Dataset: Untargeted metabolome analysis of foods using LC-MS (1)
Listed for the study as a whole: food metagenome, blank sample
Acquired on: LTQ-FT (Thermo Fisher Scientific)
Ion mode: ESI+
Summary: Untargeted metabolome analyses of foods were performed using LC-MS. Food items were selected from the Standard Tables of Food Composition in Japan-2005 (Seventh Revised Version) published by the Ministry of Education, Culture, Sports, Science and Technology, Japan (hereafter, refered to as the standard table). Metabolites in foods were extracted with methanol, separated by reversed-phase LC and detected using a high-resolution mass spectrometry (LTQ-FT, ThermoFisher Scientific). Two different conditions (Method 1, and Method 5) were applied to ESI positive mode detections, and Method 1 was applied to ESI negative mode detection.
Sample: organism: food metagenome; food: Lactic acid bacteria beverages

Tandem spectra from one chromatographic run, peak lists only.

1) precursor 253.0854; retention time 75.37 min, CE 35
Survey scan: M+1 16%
96.9069, 8 / 123.1392, 4 / 129.0329, 11 / 130.1638, 11 / 136.8979, 8
150.9930, 100 / 151.9526, 33 / 153.1197, 11 / 168.8849, 8 / 170.0260, 4
179.0282, 12 / 184.1325, 18 / 185.0819, 19 / 194.0857, 14 / 195.1316, 26
197.9329, 10 / 199.0524, 6 / 204.2063, 10 / 206.2590, 4 / 208.1176, 7
225.1664, 4 / 235.2871, 84 / 236.1054, 56 / 237.0475, 5 / 238.1143, 33
239.1162, 8 / 251.2056, 6

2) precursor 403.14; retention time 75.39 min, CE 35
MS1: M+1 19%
342.1937, 6 / 373.2636, 37 / 388.1866, 100 / 389.3079, 13

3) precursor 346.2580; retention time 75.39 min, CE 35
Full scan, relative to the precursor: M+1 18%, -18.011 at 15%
112.8434, 5 / 137.1251, 5 / 139.1338, 5 / 154.8758, 11 / 161.1308, 12
163.1234, 5 / 179.9385, 5 / 181.1071, 12 / 191.0631, 10 / 196.8043, 9
199.2130, 15 / 207.2227, 4 / 211.1936, 5 / 223.2110, 20 / 241.2465, 28
251.1628, 8 / 254.1285, 5 / 256.2515, 6 / 267.1158, 6 / 269.0992, 17
275.2375, 29 / 279.3208, 28 / 297.0989, 39 / 298.2826, 10 / 304.9631, 6
309.3729, 12 / 310.3674, 12 / 311.1177, 13 / 315.1372, 55 / 328.2822, 100
329.2159, 27

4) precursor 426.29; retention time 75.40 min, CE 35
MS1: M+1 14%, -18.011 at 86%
141.0989, 17 / 152.9292, 25 / 187.0845, 12 / 190.9969, 8 / 228.0688, 22
243.1905, 14 / 269.0805, 34 / 282.1166, 20 / 297.1893, 8 / 313.1884, 7
320.9683, 30 / 336.1981, 25 / 336.8680, 15 / 342.0554, 29 / 357.0879, 13
390.7887, 88 / 395.2664, 30 / 407.2833, 100 / 408.4664, 14 / 409.2713, 54
411.1096, 6

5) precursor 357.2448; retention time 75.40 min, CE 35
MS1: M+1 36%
265.2476, 7 / 310.3410, 4 / 315.2190, 7 / 323.2852, 5 / 341.1867, 100

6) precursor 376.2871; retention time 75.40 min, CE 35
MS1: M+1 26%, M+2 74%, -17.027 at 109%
122.8595, 6 / 130.8979, 14 / 131.9475, 18 / 137.1383, 7 / 174.9872, 7
181.1187, 15 / 196.8959, 7 / 207.1507, 5 / 211.2323, 6 / 223.2655, 7
239.2076, 4 / 255.2720, 6 / 268.9889, 8 / 271.2899, 4 / 272.2486, 25
286.7534, 6 / 291.0964, 49 / 299.6939, 10 / 300.9233, 8 / 303.9019, 5
309.1397, 5 / 327.1296, 34 / 332.1742, 23 / 335.1749, 19 / 340.7222, 78
344.9730, 29 / 358.2068, 83 / 359.1034, 100 / 362.1631, 23

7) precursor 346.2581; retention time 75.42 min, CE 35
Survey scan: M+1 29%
109.0805, 10 / 126.9724, 8 / 136.9820, 11 / 148.9680, 6 / 150.9557, 6
165.1845, 11 / 174.9366, 16 / 191.1585, 13 / 196.9523, 7 / 207.1066, 10
213.7863, 8 / 215.0416, 5 / 217.2477, 8 / 221.1199, 15 / 226.7909, 10
235.1969, 26 / 237.2749, 9 / 241.0780, 40 / 243.0531, 7 / 247.2103, 10
253.1441, 8 / 275.1445, 68 / 279.2768, 8 / 283.1748, 5 / 284.0107, 16
293.3185, 100 / 297.1002, 25 / 298.3640, 47 / 308.3750, 7 / 310.2029, 63
310.9835, 7 / 315.1080, 55 / 316.2589, 22 / 328.3409, 95 / 329.1906, 51
331.1332, 18

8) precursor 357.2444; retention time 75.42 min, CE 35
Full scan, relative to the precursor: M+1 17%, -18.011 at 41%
251.2512, 6 / 341.2196, 100 / 350.0833, 5

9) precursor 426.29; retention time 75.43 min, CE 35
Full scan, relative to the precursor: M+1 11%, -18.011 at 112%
143.0685, 15 / 155.0475, 37 / 197.0411, 16 / 273.2909, 24 / 286.3057, 17
300.2639, 18 / 318.9038, 11 / 335.0661, 28 / 341.2155, 8 / 347.9894, 7
353.9378, 14 / 358.3753, 6 / 375.2335, 17 / 377.2221, 8 / 390.8846, 13
408.1380, 100 / 410.6654, 30 / 411.3616, 15

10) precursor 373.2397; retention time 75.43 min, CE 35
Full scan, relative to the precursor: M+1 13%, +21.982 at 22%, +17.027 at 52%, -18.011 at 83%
224.9800, 5 / 259.0858, 7 / 274.2349, 6 / 301.0919, 8 / 315.2787, 7
327.1747, 6 / 339.1971, 6 / 341.4219, 8 / 345.2043, 5 / 355.2043, 100
358.2317, 25

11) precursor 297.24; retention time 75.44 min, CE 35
225.0952, 4 / 237.2360, 5 / 238.9769, 7 / 243.0323, 14 / 251.0862, 5
261.0834, 14 / 279.2031, 100

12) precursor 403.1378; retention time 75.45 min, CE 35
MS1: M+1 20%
343.3465, 4 / 355.2493, 16 / 373.1886, 5 / 374.2117, 44 / 388.0988, 6
389.2291, 100 / 390.2774, 7

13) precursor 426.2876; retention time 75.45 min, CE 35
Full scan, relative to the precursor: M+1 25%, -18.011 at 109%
171.1577, 8 / 195.1257, 11 / 213.1113, 7 / 226.9796, 22 / 241.2272, 9
280.0961, 16 / 281.2943, 11 / 293.2258, 8 / 299.3412, 6 / 306.2323, 12
314.0908, 14 / 314.8156, 29 / 336.2811, 79 / 345.0948, 5 / 346.0837, 9
349.3873, 33 / 352.2803, 17 / 357.1072, 11 / 362.0974, 23 / 363.1649, 7
366.1497, 6 / 367.0655, 9 / 369.2383, 9 / 372.2904, 16 / 377.2315, 21
380.3203, 11 / 384.8949, 21 / 389.4142, 13 / 391.1637, 13 / 394.9862, 5
408.3184, 90 / 409.3896, 100 / 411.1156, 40

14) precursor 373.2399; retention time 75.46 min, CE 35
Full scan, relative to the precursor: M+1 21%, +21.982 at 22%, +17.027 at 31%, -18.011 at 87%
146.9124, 13 / 209.1778, 8 / 211.0802, 8 / 227.0619, 5 / 265.2435, 6
279.2659, 10 / 301.0750, 6 / 310.8825, 5 / 324.1675, 9 / 327.3435, 8
329.0810, 7 / 338.0398, 5 / 345.1187, 13 / 355.2209, 100 / 357.1153, 10
358.0128, 9 / 364.2394, 5

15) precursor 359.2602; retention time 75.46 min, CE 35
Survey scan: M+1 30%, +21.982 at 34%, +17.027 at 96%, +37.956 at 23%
251.3031, 23 / 323.3481, 5 / 341.2281, 100 / 342.0404, 5

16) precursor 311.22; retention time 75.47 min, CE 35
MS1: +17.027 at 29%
275.1667, 16 / 293.2075, 100

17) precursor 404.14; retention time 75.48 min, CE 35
343.1693, 8 / 355.3809, 10 / 373.1750, 9 / 374.2364, 33 / 388.4557, 16
389.2214, 100 / 390.2663, 5

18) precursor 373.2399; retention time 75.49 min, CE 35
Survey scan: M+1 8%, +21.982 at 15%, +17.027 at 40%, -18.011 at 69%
116.8494, 4 / 143.0829, 6 / 173.0126, 8 / 185.1407, 4 / 211.1973, 19
239.2137, 4 / 255.2006, 10 / 257.0576, 8 / 269.1490, 5 / 279.1672, 32
281.2340, 12 / 299.2500, 6 / 301.3116, 8 / 308.7542, 8 / 313.2409, 7
325.2260, 11 / 327.2116, 9 / 328.3702, 11 / 330.1560, 29 / 337.3256, 37
345.2469, 18 / 349.2498, 5 / 355.2951, 100 / 358.3443, 40

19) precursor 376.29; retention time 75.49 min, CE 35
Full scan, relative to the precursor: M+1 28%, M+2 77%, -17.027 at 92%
125.8416, 19 / 149.0915, 12 / 166.9455, 5 / 169.0460, 21 / 179.0208, 8
189.0357, 6 / 215.0062, 9 / 226.9291, 12 / 229.1032, 18 / 230.1139, 5
233.9548, 13 / 239.1932, 12 / 247.8838, 5 / 255.1718, 9 / 257.0897, 16
262.2894, 4 / 285.3124, 7 / 291.1953, 7 / 298.2222, 9 / 300.2463, 8
310.7726, 9 / 313.1582, 26 / 314.2529, 5 / 320.2617, 10 / 327.0161, 60
327.8879, 17 / 337.9817, 12 / 340.9898, 47 / 345.2465, 37 / 349.2816, 28
358.0049, 100 / 359.0397, 73 / 367.8552, 13 / 372.4086, 11

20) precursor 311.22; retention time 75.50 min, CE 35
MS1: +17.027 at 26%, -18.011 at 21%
253.2018, 8 / 275.1629, 9 / 293.2327, 100

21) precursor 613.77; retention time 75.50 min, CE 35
351.0926, 23 / 383.1703, 12 / 433.3254, 50 / 451.2471, 8 / 461.3972, 22
462.3730, 32 / 471.4510, 18 / 477.1926, 19 / 481.4800, 11 / 516.5368, 34
547.4872, 20 / 554.4998, 26 / 595.6046, 100 / 596.4174, 21

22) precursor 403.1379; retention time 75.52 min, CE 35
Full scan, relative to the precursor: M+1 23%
343.2339, 6 / 355.1905, 12 / 373.0750, 14 / 374.1552, 43 / 375.1583, 4
388.1320, 30 / 389.2519, 100 / 390.2358, 10

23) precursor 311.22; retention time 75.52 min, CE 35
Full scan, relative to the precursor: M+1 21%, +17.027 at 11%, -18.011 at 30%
253.2695, 6 / 275.3097, 8 / 293.2043, 100

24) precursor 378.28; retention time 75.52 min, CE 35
112.9879, 5 / 137.1277, 12 / 151.1644, 4 / 155.0107, 7 / 159.1635, 5
165.1732, 18 / 173.0011, 6 / 176.9683, 6 / 199.1339, 24 / 206.9938, 6
214.9801, 8 / 216.1115, 11 / 216.8756, 8 / 235.0306, 30 / 247.8784, 4
258.2373, 10 / 273.3006, 4 / 277.2552, 18 / 284.2799, 13 / 288.2049, 20
293.3573, 10 / 297.1493, 7 / 300.8079, 6 / 304.2307, 11 / 315.3414, 10
318.3943, 33 / 328.1838, 11 / 332.7183, 10 / 336.8832, 11 / 341.7454, 15
342.9131, 50 / 343.6759, 11 / 357.4224, 6 / 359.8173, 74 / 360.4366, 55
361.1273, 100

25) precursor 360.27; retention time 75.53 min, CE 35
150.9982, 8 / 164.9650, 5 / 171.0099, 6 / 193.2021, 7 / 199.1423, 6
201.0751, 5 / 206.9814, 10 / 217.2062, 7 / 220.8787, 4 / 223.0885, 5
225.0880, 4 / 235.2983, 15 / 239.2504, 4 / 241.2356, 5 / 253.0570, 9
265.1976, 10 / 268.9260, 11 / 274.3250, 7 / 275.3320, 28 / 289.0828, 5
293.2873, 18 / 311.1625, 24 / 324.3758, 11 / 325.1275, 10 / 329.2437, 17
341.3727, 12 / 342.3135, 100 / 343.2491, 23

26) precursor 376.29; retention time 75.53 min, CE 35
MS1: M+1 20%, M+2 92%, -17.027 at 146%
127.1704, 27 / 136.9348, 21 / 221.2079, 19 / 224.1113, 25 / 227.0901, 11
239.1179, 21 / 274.0546, 21 / 313.0428, 15 / 325.2045, 16 / 341.3569, 22
345.2135, 24 / 358.1907, 47 / 359.1926, 100

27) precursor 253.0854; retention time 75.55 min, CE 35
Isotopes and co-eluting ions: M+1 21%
76.9881, 8 / 129.0535, 11 / 129.8527, 4 / 140.9856, 6 / 146.9783, 6
150.9966, 100 / 152.0989, 9 / 159.1924, 6 / 169.0983, 8 / 170.8704, 6
177.1438, 7 / 182.1022, 8 / 184.9401, 5 / 195.0149, 6 / 217.0686, 23
225.0976, 26 / 235.0678, 72 / 238.2385, 15

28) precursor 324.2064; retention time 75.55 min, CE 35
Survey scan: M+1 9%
268.1781, 100

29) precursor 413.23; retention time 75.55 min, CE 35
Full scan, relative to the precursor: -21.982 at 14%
135.1259, 10 / 149.0023, 12 / 188.9608, 27 / 211.9060, 9 / 215.0266, 5
223.8927, 6 / 226.0865, 17 / 227.0691, 28 / 230.9854, 23 / 234.9708, 6
255.1725, 31 / 256.9153, 36 / 265.3053, 22 / 269.1794, 7 / 271.2695, 24
283.3558, 32 / 285.0980, 8 / 293.1702, 15 / 295.2824, 15 / 301.2412, 16
307.2081, 8 / 309.2941, 9 / 316.9352, 5 / 319.2848, 38 / 325.3554, 35
339.1023, 6 / 339.8076, 7 / 353.2646, 20 / 354.0261, 37 / 377.2803, 6
392.1566, 13 / 395.3522, 100

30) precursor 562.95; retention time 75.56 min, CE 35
249.0140, 17 / 252.1727, 45 / 254.1376, 25 / 263.2213, 60 / 315.0878, 23
386.3259, 38 / 432.3399, 100 / 490.4974, 43 / 512.8680, 19 / 513.5523, 65
516.0605, 26 / 519.4724, 38 / 525.2261, 20 / 526.4495, 33 / 527.3630, 28
545.4667, 71

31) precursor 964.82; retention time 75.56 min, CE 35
529.0349, 100 / 532.7678, 55 / 566.1372, 30 / 760.4119, 70 / 864.0373, 17
882.8401, 49 / 928.3455, 79 / 935.0735, 88

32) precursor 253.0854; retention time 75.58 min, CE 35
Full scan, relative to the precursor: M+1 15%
123.0299, 18 / 128.1435, 5 / 128.8383, 12 / 151.0389, 100 / 151.9447, 7
183.1728, 5 / 197.1676, 10 / 210.1520, 4 / 211.2011, 22 / 216.9639, 20
223.0508, 5 / 225.2376, 7 / 235.1908, 89 / 238.1868, 23

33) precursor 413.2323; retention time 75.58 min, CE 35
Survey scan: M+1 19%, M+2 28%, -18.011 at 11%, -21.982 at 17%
135.9786, 5 / 225.8752, 8 / 229.1089, 5 / 237.1633, 5 / 241.1555, 8
251.2147, 8 / 255.1151, 15 / 257.0789, 9 / 269.2415, 6 / 270.9131, 9
283.3489, 20 / 291.3225, 8 / 297.0631, 17 / 305.3671, 4 / 313.0695, 12
319.3956, 15 / 339.2361, 9 / 367.1162, 15 / 370.2022, 7 / 377.1300, 8
385.1183, 9 / 395.3179, 100 / 396.8211, 4

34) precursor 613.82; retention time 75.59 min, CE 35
539.1857, 100 / 559.7758, 23 / 567.7231, 38 / 595.2021, 26

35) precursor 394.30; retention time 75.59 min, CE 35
150.8590, 8 / 159.0386, 4 / 274.3035, 20 / 280.8414, 5 / 285.9570, 26
287.9202, 11 / 289.7997, 6 / 299.3257, 5 / 323.3524, 12 / 335.2458, 5
341.1850, 21 / 358.0809, 6 / 358.8217, 20 / 376.2166, 42 / 377.3191, 100

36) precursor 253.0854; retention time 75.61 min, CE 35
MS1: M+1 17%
96.9576, 4 / 129.0911, 9 / 150.9569, 100 / 152.0450, 16 / 153.0470, 6
155.0418, 6 / 159.1272, 6 / 167.1659, 9 / 171.1697, 4 / 199.1334, 13
206.9847, 6 / 211.9520, 6 / 217.1909, 27 / 225.0427, 13 / 235.2558, 67
238.1102, 32 / 238.9034, 8

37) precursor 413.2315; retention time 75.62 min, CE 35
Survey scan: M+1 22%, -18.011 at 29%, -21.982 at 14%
143.0093, 8 / 183.2379, 5 / 185.1056, 9 / 197.9155, 6 / 213.0078, 5
225.9272, 4 / 226.8405, 17 / 234.0257, 5 / 241.0484, 19 / 245.0373, 23
255.2903, 18 / 257.2019, 9 / 265.1742, 28 / 268.1020, 8 / 283.0770, 16
285.3253, 20 / 298.9985, 5 / 311.1609, 8 / 313.0881, 7 / 319.3417, 10
327.2657, 26 / 349.1199, 10 / 385.3563, 37 / 386.0287, 7 / 395.3338, 100
404.2141, 9 / 411.0598, 21

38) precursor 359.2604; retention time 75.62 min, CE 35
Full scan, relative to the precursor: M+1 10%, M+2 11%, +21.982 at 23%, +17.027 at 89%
141.1854, 11 / 154.9972, 8 / 157.1786, 6 / 169.0584, 8 / 193.0839, 22
195.0893, 7 / 197.0642, 10 / 202.0665, 4 / 207.0905, 24 / 209.2253, 6
210.9989, 12 / 217.2044, 11 / 218.9948, 8 / 225.0050, 7 / 228.0201, 7
234.8482, 8 / 275.0563, 10 / 293.2169, 7 / 311.3289, 9 / 324.3628, 35
325.0412, 13 / 328.7010, 13 / 342.2388, 100 / 343.0120, 22 / 351.7045, 26

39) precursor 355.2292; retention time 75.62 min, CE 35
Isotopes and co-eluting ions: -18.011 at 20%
309.1716, 6 / 313.8340, 16 / 319.3106, 5 / 337.3295, 100

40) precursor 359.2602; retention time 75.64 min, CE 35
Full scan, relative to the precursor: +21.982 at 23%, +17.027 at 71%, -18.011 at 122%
133.0546, 4 / 135.0610, 5 / 136.9591, 12 / 155.0033, 5 / 179.0320, 18
193.9815, 7 / 194.9872, 5 / 205.1563, 5 / 209.1754, 5 / 211.2286, 7
221.2084, 16 / 225.2537, 4 / 235.1924, 25 / 237.1007, 6 / 241.1974, 14
247.3094, 4 / 251.0985, 9 / 252.2744, 8 / 253.1209, 7 / 265.3037, 7
269.9650, 8 / 270.8508, 8 / 275.2606, 32 / 279.2505, 7 / 288.2204, 4
293.3056, 9 / 311.3166, 26 / 316.2019, 15 / 319.1748, 5 / 324.7202, 24
329.1239, 8 / 331.8886, 9 / 332.7820, 5 / 341.2387, 25 / 342.1755, 100
342.9413, 42
